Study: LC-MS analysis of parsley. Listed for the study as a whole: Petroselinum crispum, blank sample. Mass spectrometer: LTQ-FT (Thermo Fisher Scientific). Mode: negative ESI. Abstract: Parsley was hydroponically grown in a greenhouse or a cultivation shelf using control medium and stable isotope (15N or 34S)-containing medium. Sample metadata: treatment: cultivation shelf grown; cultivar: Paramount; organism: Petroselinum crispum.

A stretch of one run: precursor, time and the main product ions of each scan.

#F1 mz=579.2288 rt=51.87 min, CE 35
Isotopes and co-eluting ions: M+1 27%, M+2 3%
238.113:14%
254.104:15%
258.901:9%
268.996:23%
285.287:11%
309.979:17%
338.238:8%
373.304:20%
375.232:54%
376.221:12%
382.283:15%
385.921:32%
418.097:15%
421.222:25%
449.514:21%
520.685:11%
533.786:85%
535.488:46%
536.403:100%
558.332:10%
562.005:29%
564.024:31%

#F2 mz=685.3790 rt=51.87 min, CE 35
254.030:6%
272.200:19%
291.234:5%
297.075:9%
306.091:4%
311.082:7%
329.143:5%
341.289:5%
343.215:2%
373.335:7%
477.386:16%
505.515:3%
522.601:27%
523.458:95%
546.314:3%
556.063:3%
564.242:100%
623.380:6%
641.288:2%
653.322:78%
655.428:2%
667.380:31%

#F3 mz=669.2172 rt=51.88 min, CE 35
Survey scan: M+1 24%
295.211:7%
296.151:3%
308.338:2%
309.226:8%
310.192:4%
311.121:100%
313.279:10%
324.203:12%
325.206:10%
327.215:20%
339.195:26%
357.289:7%
418.251:2%
548.220:4%
606.305:6%
621.336:7%
639.292:20%
651.381:12%

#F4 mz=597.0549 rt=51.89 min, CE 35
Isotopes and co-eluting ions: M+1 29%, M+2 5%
252.965:2%
283.110:4%
511.157:52%
512.236:42%
553.127:100%
554.145:77%
579.145:5%
580.226:4%

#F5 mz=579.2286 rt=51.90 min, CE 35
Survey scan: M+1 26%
238.807:5%
269.167:8%
329.364:7%
330.401:6%
355.989:8%
357.239:4%
373.398:4%
376.036:9%
404.335:5%
450.378:6%
451.272:7%
489.780:8%
531.486:11%
533.438:35%
534.303:23%
535.618:27%
536.402:100%
537.339:12%
544.378:6%
545.242:5%
562.026:14%
563.634:24%

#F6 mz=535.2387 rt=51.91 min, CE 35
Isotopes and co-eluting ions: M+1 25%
156.832:6%
174.836:6%
299.093:7%
317.318:36%
331.368:11%
332.777:6%
357.284:5%
389.063:4%
403.230:5%
413.461:14%
417.275:14%
431.237:100%
449.286:39%
455.712:4%
459.321:4%
473.250:6%
475.286:47%
491.231:3%
493.305:38%
493.907:4%
499.299:9%
517.263:78%

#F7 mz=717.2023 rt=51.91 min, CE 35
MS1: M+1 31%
269.061:39%
270.145:6%
448.346:2%
449.296:6%
545.254:100%
546.235:25%
547.304:5%
563.267:39%
564.260:27%
565.367:6%
599.306:2%
633.400:2%
674.389:2%
675.414:3%
700.343:3%
701.381:3%

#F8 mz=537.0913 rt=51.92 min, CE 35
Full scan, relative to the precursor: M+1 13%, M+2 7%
283.119:100%
326.994:3%
493.192:26%

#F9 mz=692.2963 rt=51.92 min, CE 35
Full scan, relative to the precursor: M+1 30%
385.129:3%
448.696:2%
494.288:5%
552.593:3%
563.305:29%
604.382:25%
606.267:5%
630.742:3%
648.364:100%
674.087:4%

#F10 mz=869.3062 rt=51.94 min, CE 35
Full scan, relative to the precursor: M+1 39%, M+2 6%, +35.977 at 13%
272.161:14%
304.041:5%
306.160:54%
323.203:5%
518.467:4%
544.089:4%
561.438:7%
562.388:28%
564.248:26%
578.154:9%
596.334:92%
722.418:7%
725.397:9%
739.671:12%
740.350:47%
780.565:5%
807.318:6%
824.887:39%
825.539:100%
833.184:5%
851.264:83%
852.358:5%

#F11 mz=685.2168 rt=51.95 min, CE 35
254.117:3%
272.154:5%
297.186:11%
306.171:3%
311.187:8%
329.346:4%
341.205:3%
373.227:7%
477.549:5%
522.593:13%
523.431:43%
535.285:4%
564.246:21%
623.210:3%
640.272:2%
653.281:100%
667.359:19%

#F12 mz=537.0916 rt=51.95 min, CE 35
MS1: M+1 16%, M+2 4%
283.025:100%
327.073:3%
432.346:3%
493.151:26%

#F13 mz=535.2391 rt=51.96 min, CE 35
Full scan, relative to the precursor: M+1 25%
175.091:6%
191.229:3%
287.015:7%
293.318:3%
317.344:30%
331.099:3%
387.439:3%
413.345:14%
417.392:4%
431.211:100%
449.403:9%
454.120:5%
457.473:3%
473.141:8%
475.295:70%
487.359:6%
491.601:5%
493.225:24%
493.863:14%
505.364:4%
513.272:3%
517.282:70%

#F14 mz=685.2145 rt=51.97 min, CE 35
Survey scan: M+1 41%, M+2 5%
272.106:3%
297.151:13%
311.242:10%
329.232:6%
341.226:4%
373.252:7%
477.539:5%
522.479:8%
523.502:33%
535.366:2%
564.248:14%
653.279:100%
655.346:2%
667.312:14%

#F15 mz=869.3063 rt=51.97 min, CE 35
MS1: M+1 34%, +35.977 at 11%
254.180:4%
272.228:11%
289.258:3%
306.081:33%
420.303:4%
518.402:3%
561.329:6%
562.302:15%
564.301:12%
578.132:4%
595.714:7%
596.345:49%
696.354:4%
722.284:3%
725.522:4%
739.654:7%
740.418:41%
807.381:5%
825.266:100%
825.911:3%
850.174:3%
851.365:38%

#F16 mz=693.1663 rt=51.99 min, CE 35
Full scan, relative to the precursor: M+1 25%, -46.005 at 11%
254.133:11%
272.170:8%
288.163:4%
306.167:12%
376.270:9%
420.339:8%
438.487:6%
450.148:4%
494.344:5%
495.277:5%
549.246:13%
564.356:11%
604.341:14%
605.447:5%
630.475:5%
631.374:10%
648.284:100%
649.313:34%
657.224:9%
671.011:10%
674.156:8%
675.313:42%

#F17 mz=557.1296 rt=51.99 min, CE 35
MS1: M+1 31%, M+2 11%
175.139:3%
184.972:100%
216.128:4%
341.110:11%
346.177:4%
353.228:9%
354.915:4%
371.247:5%
391.173:4%
395.342:8%
409.238:5%
453.268:4%
455.427:5%
475.245:3%
484.946:4%
495.385:3%
511.135:6%
513.773:3%
515.416:25%
527.688:7%
538.647:3%
539.421:10%

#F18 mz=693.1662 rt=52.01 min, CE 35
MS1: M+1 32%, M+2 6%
254.044:13%
272.138:8%
306.222:13%
404.111:6%
420.225:10%
450.412:5%
465.257:8%
495.420:5%
564.268:14%
586.620:5%
595.623:6%
603.381:6%
604.470:33%
605.730:11%
607.539:6%
631.417:13%
648.225:100%
649.219:68%
657.012:6%
659.400:6%
674.404:10%
675.411:45%

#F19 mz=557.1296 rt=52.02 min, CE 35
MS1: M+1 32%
184.913:100%
216.163:3%
243.112:3%
245.233:2%
297.007:3%
335.220:7%
338.279:2%
341.257:15%
353.312:19%
380.993:6%
395.297:11%
413.337:2%
494.225:3%
497.464:3%
511.047:2%
513.346:6%
515.349:26%
520.129:8%
521.108:2%
529.045:7%
537.141:3%
539.506:6%

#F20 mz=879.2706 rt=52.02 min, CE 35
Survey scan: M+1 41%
283.170:4%
315.181:3%
327.125:4%
341.088:2%
359.200:12%
373.265:4%
401.133:8%
443.162:23%
457.111:3%
471.194:4%
503.247:100%
517.160:12%
639.234:5%
669.234:3%
681.264:8%
699.269:80%
713.219:7%
847.244:2%
849.273:10%
861.264:22%

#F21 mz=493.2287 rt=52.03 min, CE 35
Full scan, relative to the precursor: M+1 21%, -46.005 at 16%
283.137:6%
447.262:100%
449.144:3%

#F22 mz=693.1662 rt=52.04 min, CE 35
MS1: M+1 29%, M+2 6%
254.184:17%
272.094:35%
306.256:15%
376.281:7%
518.618:3%
530.309:4%
536.313:9%
547.135:7%
548.227:31%
564.401:8%
565.348:27%
587.696:3%
605.411:7%
623.427:3%
631.282:4%
632.455:4%
649.312:26%
650.354:18%
659.277:3%
675.339:17%
676.389:100%
677.357:78%

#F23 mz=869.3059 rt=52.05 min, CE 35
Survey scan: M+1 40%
254.149:12%
272.169:30%
273.145:3%
288.203:6%
306.076:70%
307.232:10%
308.201:4%
546.268:5%
562.619:7%
564.207:99%
565.387:4%
596.362:22%
597.341:32%
598.349:31%
741.316:20%
742.388:54%
825.797:27%
826.417:100%
827.376:48%
834.145:4%
852.334:40%
853.354:45%

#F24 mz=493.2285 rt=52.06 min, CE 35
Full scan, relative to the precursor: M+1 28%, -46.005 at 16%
241.040:3%
283.137:8%
313.055:3%
447.312:100%
449.317:8%

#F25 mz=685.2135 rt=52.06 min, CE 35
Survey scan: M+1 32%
297.121:16%
298.135:5%
311.221:12%
312.221:3%
329.229:7%
330.271:4%
341.175:4%
373.216:12%
374.163:3%
477.544:3%
522.342:10%
523.435:54%
524.445:12%
535.337:3%
536.267:3%
564.359:3%
565.320:3%
624.367:2%
653.287:89%
654.373:100%
667.389:5%
668.338:9%

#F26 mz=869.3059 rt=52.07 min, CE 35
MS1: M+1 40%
254.166:3%
272.183:4%
306.096:31%
420.266:3%
518.377:3%
562.226:15%
564.358:5%
578.195:4%
596.291:36%
597.319:11%
696.307:3%
725.357:3%
740.288:31%
741.293:7%
807.301:5%
808.242:3%
825.353:100%
826.380:17%
851.264:27%
852.439:13%

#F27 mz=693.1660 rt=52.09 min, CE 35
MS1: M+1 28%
254.124:23%
272.174:35%
306.216:9%
359.340:5%
536.259:13%
539.626:4%
548.227:14%
562.909:4%
564.193:7%
565.354:20%
578.301:5%
579.268:10%
604.036:4%
608.384:9%
632.393:10%
649.262:39%
650.374:22%
658.250:10%
659.438:6%
675.245:8%
676.429:100%
677.471:50%

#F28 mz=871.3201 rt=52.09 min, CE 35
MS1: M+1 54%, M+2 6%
254.209:8%
272.198:14%
288.116:3%
291.099:4%
306.090:51%
307.188:4%
546.350:5%
562.194:3%
563.557:14%
564.314:100%
596.342:8%
597.332:12%
598.233:23%
740.747:7%
741.632:9%
742.428:31%
808.298:4%
809.386:4%
826.284:61%
827.367:19%
852.294:17%
853.441:27%

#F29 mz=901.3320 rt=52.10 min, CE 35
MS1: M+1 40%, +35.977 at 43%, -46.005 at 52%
254.163:8%
272.068:45%
304.212:3%
306.170:17%
323.148:4%
355.156:4%
499.094:5%
594.315:15%
596.382:32%
610.064:6%
627.632:8%
628.341:100%
754.381:10%
771.573:12%
772.423:88%
851.429:6%
857.496:5%
865.289:4%
869.281:32%
871.178:4%
882.775:28%
883.404:80%

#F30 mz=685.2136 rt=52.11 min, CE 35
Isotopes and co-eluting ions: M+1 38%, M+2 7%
297.156:16%
298.119:4%
311.124:13%
312.181:4%
329.191:7%
330.240:2%
341.245:6%
373.167:13%
374.234:6%
477.395:5%
522.457:7%
523.468:43%
524.499:14%
535.308:3%
564.261:4%
565.317:2%
653.302:100%
654.287:82%
667.337:5%
668.326:8%

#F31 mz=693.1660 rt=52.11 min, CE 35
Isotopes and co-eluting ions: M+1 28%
254.101:30%
255.073:7%
272.178:42%
337.144:8%
475.404:5%
504.489:6%
523.231:7%
536.403:12%
537.340:5%
547.369:7%
548.279:40%
549.394:14%
565.520:24%
579.135:7%
580.494:6%
632.428:7%
633.449:19%
650.137:6%
659.291:12%
676.356:100%
677.437:96%
678.432:23%

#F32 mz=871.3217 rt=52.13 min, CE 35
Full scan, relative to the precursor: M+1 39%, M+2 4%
254.073:5%
272.090:15%
273.250:2%
288.195:3%
306.112:38%
307.125:5%
546.279:4%
564.291:100%
565.396:33%
598.189:20%
599.177:4%
742.271:25%
743.422:13%
853.297:19%
854.396:12%

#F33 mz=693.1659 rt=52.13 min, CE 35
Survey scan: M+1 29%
254.134:20%
272.197:47%
287.708:9%
306.208:13%
337.147:10%
421.129:19%
548.270:40%
549.370:12%
550.343:10%
565.028:12%
565.668:13%
566.310:12%
579.281:9%
589.721:10%
632.604:10%
648.881:21%
650.220:14%
651.152:50%
675.777:30%
676.480:99%
677.462:100%
678.406:42%

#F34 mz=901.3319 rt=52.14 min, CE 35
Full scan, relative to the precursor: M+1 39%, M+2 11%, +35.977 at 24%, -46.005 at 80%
254.069:8%
272.123:46%
306.041:20%
355.146:10%
499.396:8%
579.283:5%
594.353:11%
596.274:31%
610.198:7%
627.516:13%
628.335:100%
754.385:5%
771.345:8%
772.369:100%
851.355:5%
853.281:5%
856.438:6%
857.311:7%
869.311:35%
871.449:6%
882.496:20%
883.431:66%

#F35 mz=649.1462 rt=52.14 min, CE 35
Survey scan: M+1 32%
269.161:2%
297.122:4%
298.155:9%
299.084:6%
313.153:100%
314.174:46%
355.055:13%
356.146:7%
473.428:3%
517.036:4%
589.289:8%
590.274:5%
606.599:5%
607.331:13%
608.190:16%
631.319:3%

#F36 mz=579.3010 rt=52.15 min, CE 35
268.056:3%
269.066:4%
283.225:27%
283.991:24%
285.179:18%
325.160:4%
326.023:15%
326.978:5%
373.173:29%
374.130:5%
375.272:3%
391.368:4%
403.182:8%
417.449:10%
499.450:3%
517.347:5%
519.378:8%
531.247:9%
533.381:57%
535.310:100%
559.372:6%
561.310:16%

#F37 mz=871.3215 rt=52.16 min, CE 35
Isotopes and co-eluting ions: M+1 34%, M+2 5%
254.128:5%
272.105:12%
291.224:2%
306.095:40%
307.192:3%
546.384:4%
564.297:100%
565.322:22%
598.189:21%
599.210:4%
742.300:28%
743.256:7%
827.399:2%
853.254:18%
854.320:6%

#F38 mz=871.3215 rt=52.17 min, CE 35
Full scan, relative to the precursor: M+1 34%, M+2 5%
254.152:6%
255.152:2%
272.163:13%
273.160:4%
288.143:3%
306.103:47%
307.173:16%
308.151:6%
546.306:2%
547.243:4%
564.320:52%
565.302:100%
566.266:27%
598.249:11%
599.248:20%
600.339:7%
742.389:5%
743.317:33%
744.292:11%
828.442:2%
854.298:31%
855.239:13%

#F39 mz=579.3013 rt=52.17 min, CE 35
193.203:2%
254.101:3%
268.088:5%
283.116:23%
284.216:10%
285.181:14%
313.312:2%
327.345:6%
369.303:3%
373.179:11%
403.314:3%
421.265:3%
448.415:5%
493.429:3%
505.030:2%
507.143:3%
519.467:8%
533.242:23%
535.391:100%
547.350:8%
559.435:2%
561.202:7%

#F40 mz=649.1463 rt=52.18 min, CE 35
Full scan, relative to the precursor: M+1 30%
283.038:2%
284.172:2%
297.186:4%
298.116:9%
299.152:8%
313.156:100%
314.147:44%
355.104:13%
356.114:7%
473.392:6%
517.135:3%
589.242:8%
590.302:5%
607.125:17%
608.286:18%
631.382:3%

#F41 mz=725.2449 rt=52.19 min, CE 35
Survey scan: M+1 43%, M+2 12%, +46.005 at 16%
205.122:6%
223.098:6%
247.080:3%
309.195:3%
327.179:6%
339.182:8%
367.127:100%
545.236:13%
710.160:2%

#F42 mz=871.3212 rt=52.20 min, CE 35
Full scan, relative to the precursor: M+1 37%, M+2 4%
254.187:7%
255.218:2%
272.116:12%
273.118:5%
288.223:2%
306.148:40%
307.125:16%
308.119:6%
547.208:4%
564.295:47%
565.333:100%
566.369:21%
598.224:7%
599.252:19%
600.248:4%
742.224:5%
743.296:36%
744.366:9%
854.306:25%
855.372:7%

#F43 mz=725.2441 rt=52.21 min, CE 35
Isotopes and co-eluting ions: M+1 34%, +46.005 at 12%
205.112:7%
223.082:6%
247.064:2%
309.141:3%
324.214:2%
327.233:5%
339.188:9%
367.144:100%
545.219:6%
695.364:2%
710.347:4%

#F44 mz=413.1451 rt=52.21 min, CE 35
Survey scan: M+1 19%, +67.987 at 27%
178.996:8%
194.096:18%
209.057:100%
353.163:7%
371.215:8%

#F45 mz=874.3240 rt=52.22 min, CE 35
254.091:9%
255.175:3%
272.174:16%
273.115:7%
274.134:2%
306.101:34%
307.125:21%
308.202:23%
548.210:6%
564.339:65%
565.344:46%
566.273:100%
567.313:16%
598.121:4%
599.275:11%
600.233:23%
601.360:4%
743.348:7%
744.294:41%
745.358:7%
855.311:42%
856.281:9%

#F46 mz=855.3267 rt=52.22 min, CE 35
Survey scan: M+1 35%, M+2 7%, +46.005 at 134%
254.159:20%
272.261:23%
288.038:8%
293.104:4%
306.146:100%
419.307:8%
530.187:9%
547.427:4%
548.401:69%
566.164:4%
582.298:16%
689.293:5%
708.181:4%
724.285:4%
726.247:27%
762.398:5%
769.365:6%
809.086:4%
810.195:7%
811.227:41%
836.035:5%
837.288:38%

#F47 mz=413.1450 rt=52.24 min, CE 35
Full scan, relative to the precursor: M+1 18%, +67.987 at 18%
179.008:8%
193.993:17%
209.034:100%
353.213:8%
371.194:6%

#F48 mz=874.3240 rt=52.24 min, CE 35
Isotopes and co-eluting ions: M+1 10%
254.095:7%
255.311:3%
272.179:15%
273.232:10%
306.074:33%
307.169:15%
308.139:22%
309.177:3%
548.306:5%
564.356:60%
565.345:59%
566.334:100%
567.378:34%
598.266:3%
599.301:7%
600.179:23%
601.246:12%
743.609:9%
744.391:38%
745.415:18%
855.286:34%
856.289:20%

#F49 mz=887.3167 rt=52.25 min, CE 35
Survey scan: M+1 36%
254.083:3%
272.097:9%
288.738:3%
304.124:36%
306.087:26%
307.246:3%
499.416:2%
536.387:2%
562.275:8%
580.219:99%
596.374:12%
613.984:4%
739.740:3%
740.407:17%
757.521:2%
758.394:11%
825.616:3%
842.313:6%
843.306:3%
851.444:4%
868.684:9%
869.310:100%

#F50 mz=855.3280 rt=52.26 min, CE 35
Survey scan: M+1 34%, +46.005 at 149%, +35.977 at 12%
254.152:12%
272.140:36%
275.120:10%
288.040:14%
306.247:100%
457.394:5%
486.271:7%
499.143:5%
504.235:5%
530.512:5%
548.264:82%
582.286:20%
687.340:14%
689.277:8%
725.669:11%
726.424:46%
809.387:10%
810.308:20%
811.304:72%
836.351:7%
837.369:62%
838.391:6%

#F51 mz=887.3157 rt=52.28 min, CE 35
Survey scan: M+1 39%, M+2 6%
254.210:2%
272.064:12%
275.203:3%
288.054:3%
304.068:28%
306.152:29%
323.249:3%
451.181:3%
562.203:8%
580.271:100%
596.203:10%
614.201:10%
740.299:7%
758.271:13%
825.250:2%
843.110:3%
851.170:4%
869.251:76%

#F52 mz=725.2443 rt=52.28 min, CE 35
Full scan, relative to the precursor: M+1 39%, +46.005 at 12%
205.091:5%
223.128:4%
247.106:3%
309.182:4%
324.192:2%
327.184:8%
339.253:7%
340.327:2%
367.188:100%
368.179:16%

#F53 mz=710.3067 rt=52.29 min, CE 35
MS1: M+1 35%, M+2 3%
272.124:4%
306.166:3%
564.274:100%
665.338:5%
666.343:3%
691.572:6%
692.291:7%
693.362:5%

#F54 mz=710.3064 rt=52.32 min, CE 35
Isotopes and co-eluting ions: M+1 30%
272.170:3%
306.193:2%
564.365:100%
665.399:7%
666.328:5%
691.458:3%
692.388:7%
693.488:7%

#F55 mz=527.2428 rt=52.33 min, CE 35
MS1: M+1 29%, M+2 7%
215.065:5%
233.241:12%
235.268:3%
253.133:11%
259.293:4%
269.176:3%
293.282:9%
311.085:6%
365.203:3%
395.397:56%
398.249:100%
407.369:2%
483.086:9%
509.173:25%
513.391:5%

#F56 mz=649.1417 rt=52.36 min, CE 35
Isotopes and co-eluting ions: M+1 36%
254.130:3%
269.197:3%
272.160:7%
297.228:6%
298.197:9%
299.212:5%
313.225:100%
355.057:18%
376.124:6%
473.341:3%
516.951:5%
589.257:15%
605.369:8%
607.125:29%
631.269:7%

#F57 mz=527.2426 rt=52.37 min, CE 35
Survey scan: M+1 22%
167.003:3%
171.147:4%
193.125:3%
215.154:7%
219.260:5%
233.180:11%
253.203:16%
259.316:4%
269.182:4%
293.273:8%
311.221:7%
365.253:3%
395.338:30%
398.251:100%
429.274:4%
455.059:4%
481.383:3%
483.398:12%
491.303:5%
504.138:3%
509.228:19%
513.357:3%

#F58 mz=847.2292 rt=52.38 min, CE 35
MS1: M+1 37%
803.230:100%
828.615:2%

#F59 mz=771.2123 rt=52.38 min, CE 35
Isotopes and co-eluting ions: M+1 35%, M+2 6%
339.197:12%
353.315:2%
399.156:13%
417.280:100%
565.267:2%
635.327:33%
721.279:3%
727.503:6%
735.442:3%
741.276:54%
753.328:100%

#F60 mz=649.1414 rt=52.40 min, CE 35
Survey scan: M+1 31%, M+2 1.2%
254.157:9%
272.159:10%
297.148:3%
298.110:9%
299.218:4%
313.249:100%
355.098:13%
376.266:3%
473.240:8%
517.077:4%
520.372:2%
589.214:16%
603.352:6%
605.325:19%
607.211:26%
631.292:8%

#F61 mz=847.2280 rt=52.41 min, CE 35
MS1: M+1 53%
801.549:2%
802.703:13%
803.406:100%
828.337:2%

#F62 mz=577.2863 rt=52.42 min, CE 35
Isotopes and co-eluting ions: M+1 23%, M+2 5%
203.220:3%
268.250:7%
269.059:7%
283.198:100%
299.174:5%
305.114:3%
325.162:9%
331.158:4%
369.423:4%
373.168:21%
374.239:7%
385.673:3%
415.447:19%
427.422:4%
451.741:4%
480.240:3%
491.271:11%
517.034:4%
531.406:82%
533.272:17%
555.099:7%
559.373:10%

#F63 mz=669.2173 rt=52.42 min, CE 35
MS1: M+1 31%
296.295:2%
309.277:2%
311.204:100%
313.025:4%
324.259:2%
325.130:5%
327.288:12%
339.252:10%
417.290:10%
418.346:3%
639.320:8%
651.321:3%
